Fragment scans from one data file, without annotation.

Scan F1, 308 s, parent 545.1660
Large (over 50%)	215.2091, 352.0935, 353.1030
Medium (10 to 50%)	50.9960, 215.1804, 215.2329, 246.1499, 394.3515, 461.7158

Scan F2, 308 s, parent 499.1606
Large (over 50%)	93.0331, 227.0343, 240.0422, 253.0503, 255.0297, 281.0450, 295.0972
Medium (10 to 50%)	132.0203, 137.0235, 165.0181, 187.0027, 197.0596, 199.0391, 211.0388, 225.0544, 239.0346, 267.0299, 268.0374

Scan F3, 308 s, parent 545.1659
Large (over 50%)	97.3437, 114.8634, 404.2455

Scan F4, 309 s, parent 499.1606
Large (over 50%)	352.0948, 353.1027
Medium (10 to 50%)	309.0399
Small (up to 10%)	163.0389, 180.0416, 195.0651, 255.0300, 265.0867, 279.1026, 281.0449, 284.0324, 291.0656, 295.0975, 297.0397, 309.0775, 323.0929, 324.0991, 499.1593

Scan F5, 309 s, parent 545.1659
Large (over 50%)	353.1020
Medium (10 to 50%)	68.0638, 292.6836, 309.1155, 352.0971, 389.3326, 437.2284

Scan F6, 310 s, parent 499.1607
Large (over 50%)	93.0332, 227.0340, 240.0421, 253.0500, 255.0298, 295.0968
Medium (10 to 50%)	132.0200, 165.0183, 187.0022, 199.0389, 211.0384, 215.2269, 225.0555, 239.0338, 241.0493, 267.0297, 268.0371, 281.0449

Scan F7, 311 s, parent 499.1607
Large (over 50%)	93.0332, 227.0345, 240.0421, 253.0495, 255.0297, 281.0460, 295.0975
Medium (10 to 50%)	132.0206, 187.0029, 199.0394, 209.0606, 211.0391, 213.0554, 225.0550, 251.0348, 267.0301, 269.0453, 280.0377

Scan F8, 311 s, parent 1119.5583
Large (over 50%)	587.3949, 749.4478, 911.5004
Medium (10 to 50%)	89.0230, 101.0230, 113.0230, 455.3524
Small (up to 10%)	85.0282, 99.0070, 119.0335, 143.0333, 161.0443, 221.0653, 275.0771, 483.3474, 569.3838, 731.4387, 791.4577

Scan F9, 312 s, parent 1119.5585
Large (over 50%)	587.3947
Medium (10 to 50%)	85.0281, 101.0230, 113.0230, 455.3526, 569.3844, 749.4476
Small (up to 10%)	83.0124, 89.0230, 95.0123, 99.0070, 112.0149, 119.0335, 131.0334, 161.0447, 275.0764, 483.3474, 551.3740

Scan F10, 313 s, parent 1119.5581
Large (over 50%)	587.3948
Medium (10 to 50%)	85.0281, 101.0231, 113.0231, 455.3528, 569.3848, 749.4475
Small (up to 10%)	83.0122, 87.0072, 89.0231, 95.0125, 99.0076, 112.0150, 119.0336, 131.0333, 161.0446, 275.0793, 483.3478

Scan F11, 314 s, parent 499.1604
Large (over 50%)	352.0946, 353.1026
Medium (10 to 50%)	215.2153
Small (up to 10%)	217.0484, 265.0883, 273.8682, 279.1036, 281.0457, 284.0345, 291.0673, 295.0988, 297.0398, 309.0408, 352.7941, 353.0533, 353.0653, 486.4384, 499.1581

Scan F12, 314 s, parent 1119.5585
Large (over 50%)	85.0280, 455.3508
Medium (10 to 50%)	83.0123, 101.0227, 113.0229, 587.3942
Small (up to 10%)	113.8704, 149.1103, 160.0783, 257.7852, 340.2286, 379.3588, 1085.2118

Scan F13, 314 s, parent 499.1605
Large (over 50%)	93.0330, 215.2156, 227.0348, 240.0416, 253.0505, 255.0291, 281.0458, 295.0966
Medium (10 to 50%)	132.0207, 183.0445, 187.0029, 187.0397, 199.0394, 225.0539, 237.0568, 239.0343, 267.0298, 268.0368

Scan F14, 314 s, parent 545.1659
Large (over 50%)	53.4457, 67.3646, 68.9738, 80.9924, 81.0869, 89.6903, 221.3198, 265.4228, 317.6217, 422.5802

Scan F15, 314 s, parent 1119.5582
Large (over 50%)	587.3945, 749.4473, 911.4995
Medium (10 to 50%)	101.0230, 113.0230, 455.3517
Small (up to 10%)	85.0279, 89.0229, 119.0333, 131.0335, 161.0439, 275.0775, 304.2722, 483.3450, 569.3836, 731.4324, 749.6047, 753.0845

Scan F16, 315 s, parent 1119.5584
Large (over 50%)	587.3950
Medium (10 to 50%)	85.0281, 101.0232, 113.0229, 455.3512, 569.3849, 749.4520
Small (up to 10%)	83.0124, 89.0231, 95.0126, 99.0076, 119.0334, 161.0448, 313.2603, 455.2817, 483.3503, 587.5009, 726.7762

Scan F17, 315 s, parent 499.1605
Large (over 50%)	352.0948, 353.1031
Medium (10 to 50%)	215.2152, 309.0393
Small (up to 10%)	127.0718, 231.0664, 265.0855, 274.2665, 281.0452, 284.0324, 291.0658, 295.0958, 297.0394, 304.3057, 323.0923, 352.1436, 499.1603

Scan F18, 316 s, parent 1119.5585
Large (over 50%)	85.0281, 124.8877, 127.9243, 253.0211, 421.4611, 433.9065, 455.3568, 969.1068

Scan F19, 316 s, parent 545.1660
Large (over 50%)	52.9764, 79.9598, 87.0652, 110.1456, 183.8072, 254.1468, 503.5429

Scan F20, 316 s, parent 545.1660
Large (over 50%)	51.1980, 51.2630, 84.2739, 87.1344, 89.6722, 118.1301, 130.6773, 134.7054, 221.3210, 513.0311

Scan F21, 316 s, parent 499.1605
Large (over 50%)	352.0950, 353.1034
Medium (10 to 50%)	215.2350, 297.0402, 309.0392
Small (up to 10%)	114.8726, 215.2096, 279.1026, 281.0448, 284.0320, 289.0860, 291.0642, 295.0957, 304.2857, 323.0938, 352.0438, 366.9913, 377.2062

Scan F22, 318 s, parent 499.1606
Large (over 50%)	215.2275, 227.0346, 240.0425, 253.0505, 281.0453, 295.0968
Medium (10 to 50%)	65.0020, 93.0333, 132.0204, 161.0240, 187.0031, 199.0394, 211.0384, 224.0480, 225.0549, 255.0296, 267.0300, 356.9947

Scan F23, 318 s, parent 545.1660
Large (over 50%)	50.1574, 62.5325, 64.3118, 68.4455, 97.4633, 100.0876, 107.5037, 186.6735, 190.2207, 221.3352, 280.0744, 403.6422

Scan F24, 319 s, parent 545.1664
Large (over 50%)	51.7535, 55.6804, 55.9450, 60.5782, 61.3224, 73.3956, 106.4663, 218.4252, 276.9710, 405.4598

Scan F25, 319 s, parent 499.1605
Large (over 50%)	352.0948, 353.1030
Medium (10 to 50%)	297.0404, 309.0398
Small (up to 10%)	63.9959, 71.0073, 80.0583, 281.0436, 288.0710, 295.0964, 304.2787, 323.0935, 402.0900, 489.3662, 499.1603

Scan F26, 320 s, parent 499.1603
Large (over 50%)	352.0950, 353.1021
Medium (10 to 50%)	304.2854
Small (up to 10%)	220.1687, 281.0436, 284.0321, 295.0944, 297.0386, 309.0392, 309.0746, 323.0922, 477.0637

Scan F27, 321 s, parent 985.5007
Large (over 50%)	85.0279, 95.0124, 99.0079, 111.0070, 113.0228, 113.9306, 159.8252, 163.8833, 170.8830, 236.1558, 267.2433, 304.2810, 409.7758, 455.3491, 551.3724, 569.3930, 647.1693, 858.1290

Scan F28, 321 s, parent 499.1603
Large (over 50%)	281.0446, 295.0963, 309.0393, 352.0935, 353.1026
Medium (10 to 50%)	227.0336, 249.9578, 253.0511, 255.0290, 265.0851, 267.0296, 284.0332, 297.0405, 304.2609, 304.2986, 309.0757, 323.0916

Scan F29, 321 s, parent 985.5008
Large (over 50%)	81.1138, 85.9603, 173.8885, 212.1186

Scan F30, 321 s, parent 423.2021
Large (over 50%)	304.2708, 304.3048
Medium (10 to 50%)	52.0555, 264.9236

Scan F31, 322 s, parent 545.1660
Large (over 50%)	72.9089, 304.2712, 304.3057, 432.0237, 519.2478
Medium (10 to 50%)	53.0118, 84.9366

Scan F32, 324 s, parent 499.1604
Large (over 50%)	281.0452, 295.0963, 309.0403, 352.0972, 353.1035
Medium (10 to 50%)	152.9873, 177.1199, 227.0340, 255.0300, 269.0443, 284.0321, 289.0881, 291.0697, 297.0386, 304.2732, 304.3074, 309.0759, 323.0924

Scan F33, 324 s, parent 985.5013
Large (over 50%)	117.9417, 248.1130, 794.4565, 885.0555, 962.7375

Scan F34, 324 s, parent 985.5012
Large (over 50%)	92.8828, 101.9834, 222.2589, 304.2698, 304.3032, 400.9504, 766.9802
Medium (10 to 50%)	163.1432, 196.9194, 325.1724

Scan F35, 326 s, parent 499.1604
Large (over 50%)	281.0464, 295.0976, 309.0400, 352.0951, 353.1040
Medium (10 to 50%)	227.0332, 255.0283, 284.0305, 289.0844, 297.0401, 304.2879, 306.1262, 309.0766, 323.0916
Small (up to 10%)	279.1022, 336.2185, 374.2572

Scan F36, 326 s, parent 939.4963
Large (over 50%)	71.0126, 85.0280, 95.0124, 177.0484, 508.2882

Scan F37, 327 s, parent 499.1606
Large (over 50%)	227.0341, 240.0424, 253.0517, 295.0964
Medium (10 to 50%)	58.9332, 93.0331, 132.0203, 187.0035, 251.0360, 255.0303, 281.0454, 383.0873, 412.1594

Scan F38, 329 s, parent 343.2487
Large (over 50%)	171.1016
Medium (10 to 50%)	343.2491
Small (up to 10%)	66.9243, 121.1006, 310.3106

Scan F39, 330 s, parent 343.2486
Large (over 50%)	171.1011
Medium (10 to 50%)	343.2503
Small (up to 10%)	136.8957, 188.1593

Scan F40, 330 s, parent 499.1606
Large (over 50%)	216.8191, 240.0429
Medium (10 to 50%)	63.9117, 93.0332, 116.9810, 132.0197, 168.0591, 227.0349, 253.0493, 255.0277, 267.0278, 459.4516

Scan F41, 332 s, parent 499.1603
Large (over 50%)	352.0948, 353.1025
Medium (10 to 50%)	309.0410
Small (up to 10%)	68.0089, 148.9726, 304.2818, 469.3911, 479.2742

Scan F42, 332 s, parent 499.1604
Large (over 50%)	140.8607, 215.1645, 281.0453, 295.0970, 297.0396, 309.0421, 352.0960, 353.1029
Medium (10 to 50%)	89.9301, 128.8438

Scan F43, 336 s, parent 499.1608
Large (over 50%)	352.0948, 353.1031
Medium (10 to 50%)	130.9517, 158.9785, 389.0747, 418.8083

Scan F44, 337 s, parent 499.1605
Large (over 50%)	352.0940, 353.1022
Medium (10 to 50%)	158.9774, 162.8080, 281.0467, 304.2705, 418.9261

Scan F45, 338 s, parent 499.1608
Large (over 50%)	281.0445, 295.0967, 309.0397, 352.0954, 353.1032
Medium (10 to 50%)	209.9018, 314.7233

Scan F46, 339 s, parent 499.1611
Large (over 50%)	55.0484, 65.8915, 67.1913, 67.1985, 71.2907, 107.2703, 120.1888, 189.6420, 221.3226, 227.0341, 346.6149, 364.5651

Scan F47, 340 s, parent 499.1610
Large (over 50%)	54.7887, 65.6365, 81.1868, 95.3138, 103.2309, 148.0912, 221.3119, 227.0347, 318.1078
Medium (10 to 50%)	68.6893

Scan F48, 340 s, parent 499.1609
Large (over 50%)	352.0966, 353.1031
Medium (10 to 50%)	304.2858, 309.0455, 385.9640

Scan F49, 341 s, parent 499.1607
Large (over 50%)	352.0953, 353.1036
Medium (10 to 50%)	78.0460, 159.1639, 217.9444

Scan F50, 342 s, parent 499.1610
Large (over 50%)	58.0262, 281.0450, 309.0408, 352.0967, 353.1050
Medium (10 to 50%)	175.0042, 249.8012

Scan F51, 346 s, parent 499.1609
Large (over 50%)	281.0446, 309.0395, 352.0951, 400.9905

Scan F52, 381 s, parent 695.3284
Large (over 50%)	87.0438
Medium (10 to 50%)	53.6395, 60.6226, 68.6490, 74.2474, 107.1010, 115.1760, 158.2637, 221.3009
Small (up to 10%)	56.8604
